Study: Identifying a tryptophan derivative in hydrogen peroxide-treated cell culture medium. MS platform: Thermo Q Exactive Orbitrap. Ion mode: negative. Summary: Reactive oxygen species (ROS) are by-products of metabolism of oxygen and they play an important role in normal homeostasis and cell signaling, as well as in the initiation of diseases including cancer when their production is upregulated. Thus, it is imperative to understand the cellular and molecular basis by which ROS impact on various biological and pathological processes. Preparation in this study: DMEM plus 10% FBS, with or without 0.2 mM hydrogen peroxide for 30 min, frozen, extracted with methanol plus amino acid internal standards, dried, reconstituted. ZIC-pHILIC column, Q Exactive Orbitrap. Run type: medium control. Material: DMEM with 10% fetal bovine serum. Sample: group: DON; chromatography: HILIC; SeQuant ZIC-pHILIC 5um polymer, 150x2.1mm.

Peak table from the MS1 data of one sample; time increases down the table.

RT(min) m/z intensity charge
24.56 599.834 6.7e5 -
24.56 228.995 6.4e5 -
24.56 652.791 5.9e5 -
24.56 754.085 5.9e5 -
24.56 190.954 5.5e5 -
24.56 749.763 4.1e5 -
24.56 508.837 4.0e5 -
24.56 401.015 3.9e5 -
24.56 758.756 3.8e5 -
24.56 474.361 3.7e5 -
24.56 714.817 3.5e5 -
24.56 739.260 3.3e5 -
24.56 633.296 3.3e5 -
24.56 580.313 3.0e5 2
24.56 74.269 2.7e5 -
24.56 702.793 2.7e5 -
24.56 792.242 2.6e5 -
24.59 400.868 6.9e7 1
24.59 100.984 4.1e7 1
24.59 268.924 1.8e7 -
24.59 484.851 7.7e6 1
24.59 824.728 6.3e6 1
24.59 271.938 3.9e6 1
24.59 348.388 3.0e6 1
24.59 401.370 2.6e6 1
24.59 311.930 2.4e6 -
24.59 420.877 2.3e6 1
24.59 685.776 2.2e6 1
24.59 295.405 1.4e6 -
24.59 546.851 1.4e6 -
24.59 161.975 1.3e6 -
24.59 504.860 1.3e6 1
24.59 377.902 1.1e6 -
24.59 791.740 1.0e6 -
24.59 610.825 9.1e5 -
24.59 537.833 9.0e5 1
24.59 296.908 8.5e5 -
24.59 495.842 8.3e5 -
24.59 844.721 7.2e5 -
24.59 417.895 7.1e5 -
24.59 601.807 6.1e5 -
24.59 390.379 5.8e5 -
24.59 420.865 5.7e5 -
24.59 630.835 5.7e5 -
24.59 683.817 5.0e5 -
24.59 379.889 4.2e5 1
24.59 294.997 4.1e5 -
24.59 387.879 3.9e5 -
24.59 696.773 3.6e5 -
24.59 833.746 3.5e5 -
24.59 379.388 3.3e5 -
24.59 256.927 3.2e5 -
24.59 270.929 3.2e5 -
24.59 355.920 3.1e5 -
24.59 483.867 2.9e5 -
24.59 288.964 2.9e5 -
24.59 983.676 2.7e5 -
24.59 188.893 2.7e5 -
24.59 724.775 2.6e5 -
24.62 144.974 2.5e7 1
24.62 183.983 1.9e6 -
24.62 738.759 1.7e6 1
24.62 802.744 7.1e5 -
24.62 245.958 6.7e5 -
24.62 694.808 5.6e5 -
24.62 100.966 4.8e5 -
24.62 767.414 3.9e5 -
24.62 769.772 3.5e5 -
24.62 334.786 3.1e5 -
24.66 546.826 5.4e6 1
24.66 462.869 3.1e6 -
24.66 202.952 1.8e6 -
24.66 295.907 1.6e6 -
24.66 368.884 1.5e6 -
24.66 335.900 1.5e6 -
24.66 771.745 1.4e6 1
24.66 557.842 1.0e6 -
24.66 162.922 7.5e5 -
24.66 228.869 6.5e5 -
24.66 877.710 6.1e5 -
24.66 674.799 5.4e5 -
24.66 732.094 5.3e5 -
24.66 736.799 4.7e5 -
24.66 101.988 4.3e5 -
24.66 400.724 3.9e5 -
24.66 294.813 3.9e5 -
24.66 719.265 3.9e5 -
24.66 454.352 3.6e5 2
24.66 772.247 3.3e5 2
24.66 725.808 3.2e5 -
24.66 822.755 2.7e5 -
24.66 123.016 2.6e5 -
24.69 506.833 1.4e7 -
24.69 96.987 2.4e6 -
24.69 230.936 1.1e6 -
24.69 162.997 7.5e5 -
24.69 908.710 7.4e5 -
24.69 480.853 5.7e5 -
24.69 897.705 5.5e5 -
24.69 666.282 5.4e5 -
